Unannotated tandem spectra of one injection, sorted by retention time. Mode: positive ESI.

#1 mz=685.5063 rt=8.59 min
  158.9652;266
  216.1965;261
  235.0904;271
  275.0812;281
  315.1564;261
  377.2260;286
  385.2492;286
  399.2036;271
  401.2317;689
  402.2332;438
  403.2475;999
  427.2417;300
  429.2575;689
  431.2836;413
  620.4481;379
  682.5514;305
  683.4604;522
  683.5107;345

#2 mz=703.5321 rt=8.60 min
  226.9521;402
  265.9605;76
  362.9267;109
  365.1375;74
  389.2707;56
  417.2280;178
  418.2126;57
  430.9119;119
  445.2604;61
  549.4037;57
  607.3781;74
  669.4678;999
  669.9687;651
  670.4680;393
  670.9742;63
  699.9554;60
  701.4963;444
  701.9820;65

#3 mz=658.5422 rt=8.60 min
  173.1531;103
  185.1340;169
  214.1562;96
  226.9543;150
  266.8458;77
  317.1705;141
  401.2307;999
  402.2341;351
  403.2405;121
  411.3568;142
  429.2897;97
  495.2656;161
  543.3871;94
  551.3187;126
  654.9421;147
  655.4684;204
  655.9462;91
  656.4606;124

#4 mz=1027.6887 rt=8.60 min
  129.9888;31
  226.9546;68
  255.9507;28
  259.1131;32
  265.9561;30
  330.2515;28
  362.2350;37
  362.2750;49
  365.1353;999
  366.1392;243
  367.1444;76
  369.2882;30
  485.3510;31
  685.4341;168
  686.4307;62
  687.4451;31
  703.5167;35
  713.5074;30

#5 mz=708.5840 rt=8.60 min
  165.0997;231
  226.9532;307
  265.9609;370
  327.0768;310
  365.1310;352
  383.1408;486
  429.2629;252
  439.1981;519
  440.2049;331
  495.2635;999
  551.3306;264
  571.4338;240
  607.3898;595
  608.3921;264
  663.4572;246
  664.4657;228
  705.4985;267
  706.5001;264

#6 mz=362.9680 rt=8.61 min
  134.0095;219
  139.1147;284
  144.8485;321
  158.9663;999
  161.1378;226
  184.8839;306
  226.9485;839
  227.9631;248
  251.0811;248
  260.1500;321
  276.7857;277
  292.0397;241
  307.2078;255
  332.4124;365
  359.6771;284
  360.2368;248
  361.2325;394
  361.2930;270

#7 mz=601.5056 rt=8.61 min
  129.9870;103
  133.0995;129
  158.9684;148
  159.1122;61
  161.0141;70
  226.9440;119
  235.1343;70
  243.1415;77
  291.2010;61
  317.1010;61
  317.1715;999
  318.1765;445
  347.2201;121
  485.3992;59
  575.7009;72
  599.4231;93
  599.4315;139
  599.4547;83

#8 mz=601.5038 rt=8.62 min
  51.9133;54
  111.0835;47
  126.0625;85
  129.0540;49
  129.9886;85
  158.9617;81
  165.0895;52
  179.0870;54
  204.9239;47
  215.1744;51
  265.9695;46
  303.1538;49
  315.1490;51
  317.1721;999
  318.1794;180
  319.1862;127
  411.3742;53
  599.4263;88

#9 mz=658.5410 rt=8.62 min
  115.1124;92
  173.1544;192
  214.1564;180
  233.1747;102
  252.8836;97
  371.2481;158
  401.2283;999
  402.2336;343
  403.2480;147
  411.3652;181
  412.3599;96
  495.2666;265
  551.3398;115
  593.4351;107
  654.9379;124
  655.4603;166
  655.4791;147
  656.4575;192

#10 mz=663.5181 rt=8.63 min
  226.9417;183
  284.8531;149
  327.0769;698
  383.1433;580
  384.1325;175
  384.1598;162
  414.2670;165
  439.2043;455
  441.2156;191
  495.2626;999
  496.2674;293
  551.3333;492
  552.3339;345
  607.3886;157
  607.4504;157
  660.4673;149
  660.9673;238
  661.4724;403

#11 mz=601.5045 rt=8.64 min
  72.0448;36
  109.1076;36
  129.9917;65
  158.9615;37
  179.0756;35
  226.9574;51
  247.0578;38
  282.0374;43
  316.7575;41
  317.1723;999
  317.2191;83
  318.1745;240
  319.1855;109
  345.2017;43
  345.2487;50
  347.2135;62
  599.4267;68
  599.5103;45

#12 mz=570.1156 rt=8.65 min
  193.0042;322
  226.9510;999
  227.9584;375
  247.2892;295
  261.1143;476
  265.9565;744
  266.9757;288
  273.1420;308
  283.0937;315
  290.3600;369
  291.1923;442
  296.8988;288
  301.1726;328
  329.3197;268
  477.4539;268
  505.3911;570
  549.5109;268
  567.8947;530

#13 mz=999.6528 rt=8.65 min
  212.9025;69
  217.0804;68
  226.9538;134
  265.9637;144
  313.1797;95
  335.1832;84
  337.1028;999
  337.1992;86
  338.1077;146
  554.4005;79
  637.3566;67
  685.4319;201
  686.4301;73
  714.4536;92
  764.5598;72
  995.6865;90
  997.6696;72
  997.7170;81

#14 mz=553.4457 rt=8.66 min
  142.9422;127
  149.0211;118
  226.1955;129
  244.0016;118
  245.0371;113
  263.1884;111
  264.2054;90
  283.0708;125
  299.1651;104
  312.1880;95
  313.1796;999
  314.1825;341
  314.8252;108
  315.1768;166
  483.3737;95
  550.6236;217
  551.6302;104
  551.7377;92

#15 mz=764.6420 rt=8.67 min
  185.0487;620
  226.9493;999
  227.1596;373
  233.0670;466
  348.2895;480
  375.2792;380
  482.3086;773
  485.2868;406
  486.2980;573
  602.5636;466
  631.4315;553
  632.4341;506
  633.4479;460
  699.4566;473
  727.5227;433
  745.8633;393
  761.2230;400
  761.5347;666

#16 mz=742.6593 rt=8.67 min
  95.0852;155
  96.0814;150
  226.9478;218
  233.0809;181
  245.1523;157
  262.2526;999
  263.2552;218
  459.2703;170
  461.2547;170
  485.2995;197
  487.2902;178
  544.5067;244
  562.5229;168
  636.9276;163
  739.0029;239
  739.5096;294
  740.4865;199
  740.6079;160

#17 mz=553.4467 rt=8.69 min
  102.9633;57
  130.0137;51
  226.9436;86
  252.8743;48
  255.9731;59
  263.1992;56
  273.1412;60
  283.3216;55
  301.0147;49
  312.1716;60
  313.1814;999
  314.1832;359
  315.1841;130
  411.3725;52
  414.4900;48
  550.6197;61
  551.0881;57
  551.4700;106

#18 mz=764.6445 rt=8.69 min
  211.1073;688
  226.9556;999
  269.0138;575
  352.2154;509
  375.4330;490
  516.3528;650
  532.1240;528
  613.4744;471
  680.0294;603
  744.8242;782
  745.1776;895
  745.5137;566
  747.5027;716
  749.5483;650
  760.5321;641
  761.5416;660
  762.5370;716
  762.5938;518

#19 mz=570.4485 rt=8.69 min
  128.0777;295
  158.9636;778
  166.0952;375
  190.1640;302
  197.9756;335
  226.9515;610
  256.1704;295
  261.1417;496
  262.1529;302
  265.9622;999
  275.1312;295
  284.8331;349
  315.1849;308
  365.1371;375
  368.1098;369
  531.3491;302
  554.4637;308
  564.6522;302

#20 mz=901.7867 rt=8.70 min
  189.1261;268
  226.9498;672
  259.1293;263
  329.2067;283
  362.9240;419
  429.3309;360
  597.4305;487
  639.5393;273
  645.3897;492
  645.4972;375
  648.4207;317
  764.5690;268
  765.5665;555
  813.4813;273
  877.2644;268
  898.6585;341
  899.6157;614
  899.6715;999

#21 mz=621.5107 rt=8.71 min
  64.0592;126
  91.0527;112
  147.0441;123
  153.0973;121
  207.1071;109
  211.0912;298
  313.1749;196
  317.1790;223
  335.1717;126
  361.2296;198
  452.3392;186
  503.3712;154
  531.4536;147
  553.3895;149
  577.4289;165
  618.4630;137
  619.4550;999
  619.5529;156

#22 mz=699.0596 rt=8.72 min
  124.0525;197
  133.0993;177
  158.9619;267
  226.9522;999
  227.9550;261
  277.2620;180
  345.2003;277
  401.2330;277
  417.2617;281
  418.2402;190
  430.9105;354
  540.8512;187
  669.5062;194
  696.4891;331
  696.5675;324
  696.6247;261
  697.4716;725
  697.5245;441

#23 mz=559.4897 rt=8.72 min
  111.0813;86
  140.1178;90
  148.0876;108
  173.1572;104
  243.1754;100
  261.1449;263
  262.1481;180
  275.1604;999
  276.1681;209
  277.1859;96
  301.1747;96
  303.1933;138
  311.2759;94
  393.3570;88
  395.0907;82
  411.4625;102
  534.6628;108
  559.4977;162

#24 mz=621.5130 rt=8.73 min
  195.1425;143
  211.0945;446
  223.0951;138
  265.9591;182
  305.1669;292
  316.2759;146
  332.8325;129
  341.2177;182
  433.3429;349
  464.9183;138
  507.5688;157
  547.8843;127
  574.2265;127
  600.1003;132
  601.4536;143
  617.9217;143
  618.4297;154
  619.4465;999

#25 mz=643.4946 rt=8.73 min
  90.0290;73
  158.9664;76
  215.0612;167
  233.0750;999
  234.0707;107
  332.3211;100
  333.1585;97
  333.1641;131
  359.2146;83
  361.1979;96
  363.2141;161
  385.2335;127
  386.2375;75
  412.3581;84
  640.4358;97
  640.9341;109
  641.4443;127
  641.4848;121

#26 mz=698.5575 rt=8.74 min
  173.1782;252
  185.1263;229
  220.0640;229
  226.9498;513
  307.0399;225
  317.1723;297
  361.2258;333
  417.2227;999
  418.2262;351
  430.9095;500
  443.3169;252
  594.0994;252
  631.4507;257
  677.1164;243
  683.5063;234
  695.4686;257
  695.5093;292
  696.5342;279

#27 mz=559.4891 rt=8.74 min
  66.0043;141
  109.0659;163
  121.0669;158
  129.9861;132
  166.8800;132
  217.0830;177
  226.9460;132
  252.1121;135
  261.1413;594
  275.1624;999
  276.1680;388
  277.1702;191
  291.1495;132
  301.1880;149
  317.1464;189
  356.9099;149
  411.3630;155
  557.4042;374

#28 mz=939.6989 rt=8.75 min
  101.0210;535
  226.9509;857
  317.1694;812
  353.2000;374
  368.2195;425
  521.2959;516
  537.9043;380
  587.3524;412
  601.4456;354
  611.3813;400
  659.3621;999
  660.3521;445
  679.4158;354
  683.3586;922
  684.3565;412
  720.9645;361
  764.5644;406
  937.6252;470

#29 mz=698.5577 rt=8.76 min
  158.9655;190
  226.9507;999
  311.2951;232
  317.1681;216
  330.2549;167
  362.9250;226
  415.2038;294
  417.2249;325
  418.2161;195
  430.9143;265
  591.3890;169
  629.4721;258
  675.3746;185
  677.1898;185
  695.5099;258
  695.9723;182
  696.4850;216
  696.9815;237

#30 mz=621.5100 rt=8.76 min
  94.8738;412
  151.0727;473
  164.9173;841
  211.0869;683
  215.0751;447
  231.1838;482
  266.1413;438
  327.2695;534
  335.2170;438
  336.1854;464
  339.1533;464
  362.2314;727
  433.3346;868
  474.0229;552
  555.4514;429
  618.5005;508
  619.4493;999
  619.5339;561

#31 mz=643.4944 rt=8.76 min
  120.9861;167
  127.0781;204
  129.9886;167
  164.9169;208
  177.0411;174
  199.1662;181
  233.0761;999
  234.0798;314
  262.1081;170
  333.1675;412
  334.1729;184
  358.1813;201
  385.2403;440
  389.2251;249
  531.3576;184
  577.3828;290
  611.4390;201
  641.4828;436

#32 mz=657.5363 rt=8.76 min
  94.0176;58
  119.0841;52
  119.9820;50
  150.9129;47
  164.9183;62
  165.0945;52
  226.9523;54
  272.2291;52
  283.2710;64
  319.1544;50
  346.2025;47
  357.2260;46
  365.1360;47
  401.2284;999
  402.2298;320
  403.2384;60
  621.4537;48
  654.3986;52

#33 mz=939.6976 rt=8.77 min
  158.9618;689
  204.0707;815
  226.9498;827
  265.9590;666
  276.1640;930
  278.1934;654
  311.9344;735
  342.1224;701
  397.3273;677
  401.9285;872
  419.2315;896
  683.3799;827
  725.4897;666
  777.5566;999
  803.1399;758
  935.6691;999
  936.6934;735
  937.6569;689

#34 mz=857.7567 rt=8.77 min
  77.0472;357
  142.9378;379
  158.9669;809
  181.1633;364
  226.9500;488
  236.9887;547
  364.9381;372
  398.2156;386
  415.2428;408
  418.2224;408
  430.9064;445
  545.4196;605
  557.3182;466
  661.6015;386
  853.6246;488
  854.6165;999
  855.6013;678
  855.6594;977

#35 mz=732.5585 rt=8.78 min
  226.9521;331
  265.9692;129
  279.1562;118
  362.9320;115
  364.9306;115
  430.9107;110
  445.2617;256
  541.8603;111
  687.4564;134
  698.4888;999
  698.9859;834
  699.4950;667
  699.9872;117
  700.5150;115
  706.1594;137
  729.5209;235
  730.5059;247
  731.0338;146

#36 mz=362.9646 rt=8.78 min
  90.9735;764
  105.0678;646
  129.9863;540
  147.1190;446
  158.9652;999
  205.1203;517
  226.9487;588
  243.1010;482
  289.1381;470
  292.2572;517
  293.1622;435
  295.1608;435
  318.2032;458
  322.0956;446
  360.2052;458
  360.2317;470
  361.1980;493
  361.2438;446

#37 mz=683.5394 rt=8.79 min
  226.9464;191
  233.0845;160
  267.1257;180
  359.2209;158
  366.1458;236
  401.2305;999
  402.2461;245
  429.2587;172
  613.4836;217
  658.1176;163
  659.5365;166
  676.5744;163
  680.4382;177
  680.4828;169
  681.4652;203
  681.5043;284
  681.7941;214
  681.9843;265

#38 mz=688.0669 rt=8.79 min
  164.9266;187
  173.1502;156
  226.9543;272
  231.1911;201
  313.1942;133
  377.2394;172
  401.2295;187
  402.2333;339
  403.2478;224
  423.3991;145
  429.2721;218
  667.8201;127
  683.9583;164
  685.4347;644
  685.4973;999
  686.1388;270
  686.4449;627
  686.5022;629

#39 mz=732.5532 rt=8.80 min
  226.9529;145
  362.9236;93
  401.9466;67
  402.4450;58
  475.3065;63
  661.4866;68
  675.5338;55
  697.4827;64
  698.4848;999
  698.9912;563
  699.4877;441
  699.9910;69
  700.4186;64
  700.4901;107
  714.2536;62
  729.5280;190
  730.5294;163
  731.0251;70

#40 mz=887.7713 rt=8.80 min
  158.9628;451
  218.1129;387
  226.9483;838
  383.1742;445
  421.2372;348
  465.3007;380
  569.4246;342
  596.0396;406
  601.3666;354
  629.3948;612
  631.4287;999
  632.4013;413
  750.5551;445
  843.2460;380
  866.5707;367
  884.6978;451
  884.8823;348
  885.6409;967

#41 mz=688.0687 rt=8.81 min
  173.1512;511
  214.1518;178
  226.9547;397
  231.1934;228
  243.1693;237
  265.9622;257
  401.2298;645
  403.2420;330
  429.2819;181
  667.1248;193
  675.3954;164
  684.4734;237
  684.5198;181
  685.4332;984
  685.4956;689
  686.0093;240
  686.1346;383
  686.4813;999

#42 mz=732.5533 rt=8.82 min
  158.9663;94
  216.9267;57
  226.9555;313
  294.9391;75
  421.2351;59
  467.2965;57
  687.4628;60
  698.4888;999
  698.6188;56
  698.9879;771
  699.1097;85
  699.4924;432
  699.9894;205
  700.4916;154
  728.5151;64
  729.5302;162
  730.5156;126
  730.5377;84

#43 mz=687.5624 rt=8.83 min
  173.1566;296
  185.1361;161
  214.1549;202
  226.9498;312
  231.1933;273
  273.1884;156
  336.9345;186
  347.2261;170
  401.2252;303
  403.2499;195
  429.2710;191
  683.4668;152
  683.9969;188
  684.4691;312
  685.4373;999
  685.5038;873
  685.5828;223
  685.9971;202

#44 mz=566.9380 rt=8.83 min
  101.9649;87
  158.9631;378
  159.9688;102
  174.1586;100
  226.9503;999
  251.1224;93
  265.9592;148
  282.0812;141
  362.9265;211
  363.9402;91
  370.9424;91
  430.9143;91
  557.4036;107
  563.2592;106
  563.4344;213
  564.4353;211
  564.6240;115
  565.4270;96

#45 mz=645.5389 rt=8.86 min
  158.9696;280
  164.9210;327
  226.9460;327
  226.9667;266
  232.9034;322
  265.9648;733
  333.1692;485
  334.1755;317
  335.1822;999
  365.1416;443
  387.2458;401
  557.4558;341
  578.5254;397
  579.4387;392
  581.4467;341
  642.4698;691
  643.3638;289
  643.4714;976

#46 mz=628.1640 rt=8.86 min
  151.1259;359
  211.0845;598
  211.1076;380
  219.0689;401
  243.9474;422
  317.1801;999
  345.2074;415
  347.2227;521
  373.2430;394
  489.4655;366
  508.3103;464
  550.7061;401
  563.4309;443
  624.4751;443
  624.9338;394
  625.4659;851
  625.9679;408
  626.4789;500

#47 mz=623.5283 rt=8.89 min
  94.9629;118
  145.0185;150
  147.1141;118
  158.9634;128
  160.1196;212
  173.1338;202
  200.9561;143
  211.0954;999
  212.0961;237
  213.0009;138
  241.1941;128
  329.3162;143
  341.2147;126
  395.3726;488
  396.3690;138
  430.9283;123
  606.4607;165
  621.4766;155

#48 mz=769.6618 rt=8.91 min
  158.9643;659
  216.9223;198
  220.0614;205
  226.9526;999
  228.9635;506
  260.2119;215
  362.9337;448
  430.9092;246
  485.2908;503
  486.2976;250
  487.2907;270
  513.3256;236
  698.9944;371
  699.4899;361
  740.4943;253
  745.1675;440
  766.5662;288
  767.5923;381

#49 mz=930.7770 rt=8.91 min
  226.9523;509
  256.9569;214
  261.1143;214
  311.2325;210
  362.9163;210
  430.9083;257
  477.2671;350
  490.8645;218
  645.4426;198
  869.6074;194
  926.1636;222
  926.6514;342
  927.2556;237
  927.7076;999
  927.8975;214
  928.1096;276
  928.7121;622
  928.8669;214

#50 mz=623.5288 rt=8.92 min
  106.8451;131
  135.1169;114
  158.9694;143
  159.1121;166
  211.0962;999
  213.0099;120
  216.9225;152
  226.2552;123
  226.9488;158
  234.1172;118
  371.2603;179
  384.8777;168
  395.3676;455
  396.3745;116
  603.7465;112
  620.5924;189
  621.4559;156
  623.5254;112

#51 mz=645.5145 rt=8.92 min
  209.1105;245
  233.0781;999
  233.1233;236
  236.9843;338
  302.9499;222
  304.9657;435
  333.1709;273
  375.1711;227
  384.2927;231
  389.2316;509
  474.4437;222
  573.5755;222
  591.0466;254
  603.4387;282
  628.1151;282
  642.5200;231
  643.4485;328
  643.9782;236

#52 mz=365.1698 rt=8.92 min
  106.0327;211
  139.9675;294
  156.9475;222
  158.9618;744
  158.9801;233
  162.9986;222
  196.0358;289
  223.1046;250
  226.9572;999
  227.2853;216
  243.0972;439
  292.3188;228
  347.1953;250
  348.1445;233
  348.1890;228
  362.2465;244
  362.9735;272
  363.2180;361

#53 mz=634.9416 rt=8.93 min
  158.9629;590
  173.1340;107
  195.0598;111
  226.9517;999
  227.0605;109
  266.9890;107
  294.9402;126
  311.2907;113
  321.2044;121
  362.9255;198
  430.9187;296
  600.8622;111
  600.9451;117
  609.4326;155
  631.4472;113
  631.4802;168
  632.4502;155
  632.9612;119

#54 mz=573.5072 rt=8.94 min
  105.0757;60
  163.1181;79
  170.1122;64
  183.1147;72
  207.0934;60
  239.1308;61
  241.8383;62
  261.1486;999
  262.1523;109
  284.2967;90
  315.2099;68
  348.2709;67
  365.1327;64
  393.3715;62
  411.3615;403
  412.3660;209
  570.3990;65
  570.7431;61

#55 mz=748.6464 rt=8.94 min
  158.9620;353
  402.2744;227
  472.9120;227
  479.3903;227
  577.4208;275
  617.7773;240
  688.5557;231
  693.3490;336
  709.3843;554
  711.3817;606
  744.5737;401
  744.8414;227
  745.1824;999
  745.5173;536
  745.5377;658
  745.8624;410
  746.1851;301
  746.5318;297

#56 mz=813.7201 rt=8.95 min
  158.9674;151
  166.8780;194
  203.0611;248
  226.9537;348
  300.1530;148
  362.9207;194
  371.2415;160
  388.2481;157
  534.4160;148
  748.5685;999
  749.5667;237
  759.5231;154
  768.3831;148
  776.5850;177
  778.5324;200
  809.6064;228
  810.6177;200
  811.6041;283

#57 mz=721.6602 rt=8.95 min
  226.9497;933
  250.2661;274
  262.2568;446
  365.1491;385
  397.2841;370
  461.2911;325
  546.5226;335
  668.3199;279
  685.4446;380
  701.1043;304
  701.4677;289
  711.5032;294
  717.5782;314
  718.5236;436
  718.5306;553
  719.5128;999
  719.5306;791
  721.6701;345

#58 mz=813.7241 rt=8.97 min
  158.9770;161
  163.1317;112
  226.9706;215
  265.9842;176
  299.0090;103
  320.9193;98
  515.3611;105
  531.3990;102
  535.5545;100
  731.6772;98
  748.6398;140
  749.6450;178
  809.6515;213
  810.6862;271
  811.1682;139
  811.6954;240
  811.7064;449
  813.7205;999

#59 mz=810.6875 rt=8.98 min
  130.0035;223
  216.9471;194
  226.9754;894
  265.9914;332
  305.0036;177
  356.0941;210
  401.9839;256
  501.3345;243
  517.3811;194
  529.3654;181
  533.4120;200
  546.3868;184
  556.4197;227
  557.5015;200
  725.8685;191
  773.6721;187
  806.6624;263
  810.6876;999

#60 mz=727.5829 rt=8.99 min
  226.9795;69
  443.3783;55
  445.3056;74
  645.5070;56
  685.5063;162
  686.5034;56
  704.2058;79
  705.5746;68
  710.3074;56
  723.6549;128
  724.5959;96
  725.0816;59
  725.5787;70
  725.6539;90
  725.6616;86
  725.8128;55
  726.0590;71
  727.5831;999

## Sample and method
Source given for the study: LapTop
Acquired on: maXis
Study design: 47 runs from 96-well plate positions, measured on a maXis instrument.
Dataset: LapTop v2
Repository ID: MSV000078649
